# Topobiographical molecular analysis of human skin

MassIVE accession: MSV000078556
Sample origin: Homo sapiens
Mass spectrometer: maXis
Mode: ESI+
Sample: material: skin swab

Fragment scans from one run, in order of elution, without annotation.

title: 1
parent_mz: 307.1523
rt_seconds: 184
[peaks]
(111.0441 4)
(120.0807 4)
(135.0771 4)
(149.0953 4)
(179.0876 4)
(240.0565 4)
(270.1367 5)
(285.1050 5)
(305.1384 17)
(307.1501 100)
$$$$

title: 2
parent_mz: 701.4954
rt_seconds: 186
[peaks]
(163.0716 10)
(181.0478 4)
(242.1155 3)
(365.1341 7)
(474.7814 3)
(483.1616 3)
(526.9650 3)
(561.0906 3)
(590.8860 3)
(701.4922 100)
$$$$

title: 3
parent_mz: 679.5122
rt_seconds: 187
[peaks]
(114.0896 16)
(209.1629 18)
(227.1735 17)
(321.1647 11)
(337.1052 59)
(338.1043 13)
(339.2729 11)
(365.1340 100)
(366.1372 43)
(679.5092 49)
$$$$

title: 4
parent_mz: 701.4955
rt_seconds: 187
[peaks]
(106.0442 4)
(179.1045 4)
(181.0436 4)
(200.1572 3)
(343.1500 4)
(353.1551 3)
(365.1318 5)
(517.8995 3)
(683.4955 4)
(701.4929 100)
$$$$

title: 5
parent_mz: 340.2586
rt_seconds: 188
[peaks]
(101.0596 10)
(105.0335 30)
(114.0908 31)
(115.0944 12)
(163.0742 100)
(227.1724 9)
(228.1616 13)
(321.1348 11)
(338.1042 49)
(340.2592 69)
$$$$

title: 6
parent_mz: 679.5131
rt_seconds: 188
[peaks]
(209.1649 9)
(227.1725 7)
(323.2453 7)
(337.1017 54)
(338.1040 10)
(365.1337 100)
(365.1872 7)
(366.1384 24)
(367.1400 8)
(679.5106 27)
$$$$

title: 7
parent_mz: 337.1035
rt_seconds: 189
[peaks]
(95.0809 5)
(114.0903 4)
(145.0879 4)
(181.1207 5)
(209.1183 4)
(243.1561 4)
(282.9907 4)
(283.1530 8)
(335.1804 39)
(337.1024 100)
$$$$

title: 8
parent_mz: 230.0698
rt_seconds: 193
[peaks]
(105.0321 44)
(106.0359 5)
(149.0586 100)
(150.0618 15)
(160.9893 4)
(178.9994 4)
(197.0102 4)
(211.0951 43)
(212.0975 16)
(230.0696 53)
$$$$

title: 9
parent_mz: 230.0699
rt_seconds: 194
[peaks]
(105.0325 32)
(106.0353 3)
(149.0591 100)
(150.0614 13)
(160.9907 5)
(178.9997 11)
(211.0949 55)
(212.0964 14)
(215.0197 4)
(230.0690 52)
$$$$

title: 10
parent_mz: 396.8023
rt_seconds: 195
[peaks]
(114.0890 18)
(114.1082 6)
(185.1151 11)
(213.1105 9)
(227.1736 11)
(233.0782 9)
(234.0814 7)
(395.2002 7)
(395.2441 8)
(396.8011 100)
$$$$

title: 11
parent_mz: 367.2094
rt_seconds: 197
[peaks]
(155.1047 3)
(195.0965 4)
(234.0660 5)
(243.0982 5)
(251.1263 5)
(309.1632 11)
(310.1684 4)
(365.1340 100)
(365.1923 19)
(367.2069 43)
$$$$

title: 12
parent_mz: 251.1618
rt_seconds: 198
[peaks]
(105.0678 7)
(122.0472 7)
(137.0948 7)
(141.0713 7)
(151.1267 7)
(153.0509 7)
(157.9801 7)
(249.1440 8)
(249.1761 10)
(251.1593 100)
$$$$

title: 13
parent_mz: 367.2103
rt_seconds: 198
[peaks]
(167.0709 4)
(250.1500 4)
(251.1230 22)
(265.1319 9)
(291.1538 4)
(309.1652 18)
(347.1485 4)
(365.1339 100)
(365.1917 11)
(367.2051 48)
$$$$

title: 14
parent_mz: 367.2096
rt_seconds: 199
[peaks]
(163.0759 3)
(228.1033 3)
(243.0967 4)
(251.1245 22)
(263.1600 5)
(309.1647 5)
(310.1596 6)
(365.1350 100)
(365.1918 24)
(367.2060 32)
$$$$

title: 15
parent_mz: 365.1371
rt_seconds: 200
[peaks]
(167.0688 3)
(173.0911 3)
(207.0981 2)
(243.0965 6)
(251.1240 7)
(265.1407 3)
(309.1646 3)
(349.1994 2)
(351.8988 2)
(365.1341 100)
$$$$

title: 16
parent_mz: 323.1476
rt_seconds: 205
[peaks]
(144.0623 6)
(204.1399 5)
(227.2213 5)
(257.1316 5)
(265.1019 8)
(285.2766 11)
(307.1302 5)
(321.1103 8)
(321.1667 12)
(323.1450 100)
$$$$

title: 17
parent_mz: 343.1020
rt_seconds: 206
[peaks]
(74.9328 6)
(95.0828 5)
(105.0322 37)
(114.0893 14)
(137.0544 8)
(163.0738 100)
(164.0785 8)
(233.0572 6)
(277.0984 9)
(341.1520 6)
$$$$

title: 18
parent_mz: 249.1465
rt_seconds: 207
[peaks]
(97.0999 5)
(106.0360 5)
(109.0689 6)
(123.1135 6)
(133.1019 5)
(200.0644 6)
(209.1154 5)
(236.1163 10)
(247.1280 8)
(249.1452 100)
$$$$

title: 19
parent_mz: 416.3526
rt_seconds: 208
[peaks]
(132.0192 5)
(141.0950 5)
(149.1293 6)
(207.0677 6)
(256.1157 5)
(363.3015 5)
(397.1724 6)
(401.2148 11)
(407.7175 5)
(416.3494 100)
$$$$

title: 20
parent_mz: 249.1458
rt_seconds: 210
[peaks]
(105.0699 8)
(115.0048 7)
(160.0748 8)
(167.0677 7)
(169.1019 7)
(175.0750 13)
(191.1119 8)
(237.1023 7)
(247.1228 17)
(249.1447 100)
$$$$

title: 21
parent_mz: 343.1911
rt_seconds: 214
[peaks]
(105.0329 79)
(143.0704 8)
(153.0883 13)
(155.0700 9)
(163.0742 100)
(164.0756 17)
(171.0777 9)
(220.0090 8)
(273.1808 16)
(291.1944 13)
$$$$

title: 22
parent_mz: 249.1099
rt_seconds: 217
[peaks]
(99.0411 8)
(115.0773 8)
(116.0605 8)
(175.0720 8)
(196.1162 8)
(232.1476 9)
(239.0994 9)
(239.1210 8)
(247.0748 9)
(249.1087 100)
$$$$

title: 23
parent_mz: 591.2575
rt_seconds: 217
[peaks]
(119.0546 9)
(125.0593 10)
(181.0474 13)
(201.1287 11)
(365.1322 100)
(366.1425 25)
(423.1517 9)
(461.1926 10)
(539.3087 13)
(589.2439 9)
$$$$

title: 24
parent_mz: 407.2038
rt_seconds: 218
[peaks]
(106.0790 9)
(141.0902 11)
(251.1243 12)
(258.0665 11)
(347.1374 10)
(373.1938 11)
(376.2342 10)
(387.2084 13)
(389.1969 12)
(407.2024 100)
$$$$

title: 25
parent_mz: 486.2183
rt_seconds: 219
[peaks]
(109.0647 23)
(114.0920 21)
(115.0368 23)
(199.0925 22)
(231.0976 24)
(293.1640 21)
(373.1630 21)
(421.1173 22)
(421.7581 23)
(486.2175 100)
$$$$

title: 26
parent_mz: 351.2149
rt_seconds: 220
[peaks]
(133.0857 5)
(167.1041 4)
(187.1081 5)
(195.0992 4)
(264.1380 3)
(306.1378 3)
(331.1639 3)
(349.1652 12)
(349.1993 16)
(351.2126 100)
$$$$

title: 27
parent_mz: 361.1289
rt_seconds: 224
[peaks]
(105.0330 43)
(106.0341 9)
(163.0739 100)
(164.0768 42)
(165.0768 13)
(179.0692 10)
(273.1085 9)
(329.1035 13)
(333.1312 11)
(336.1101 10)
$$$$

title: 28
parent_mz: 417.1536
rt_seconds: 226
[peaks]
(115.0518 15)
(125.0593 15)
(133.0277 15)
(181.0493 49)
(182.0468 18)
(191.0686 100)
(192.0701 20)
(205.0871 25)
(263.0878 25)
(381.2266 18)
$$$$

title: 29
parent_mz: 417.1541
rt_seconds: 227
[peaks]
(167.0674 27)
(181.0493 34)
(182.0536 15)
(187.0769 18)
(191.0691 100)
(192.0721 22)
(209.0781 17)
(263.0869 23)
(383.2013 15)
(385.1333 16)
$$$$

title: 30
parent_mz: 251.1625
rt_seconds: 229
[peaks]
(109.1021 13)
(117.0026 7)
(165.0953 7)
(188.1277 7)
(207.1763 7)
(233.1492 12)
(235.1348 10)
(249.1136 10)
(249.1469 10)
(251.1595 100)
$$$$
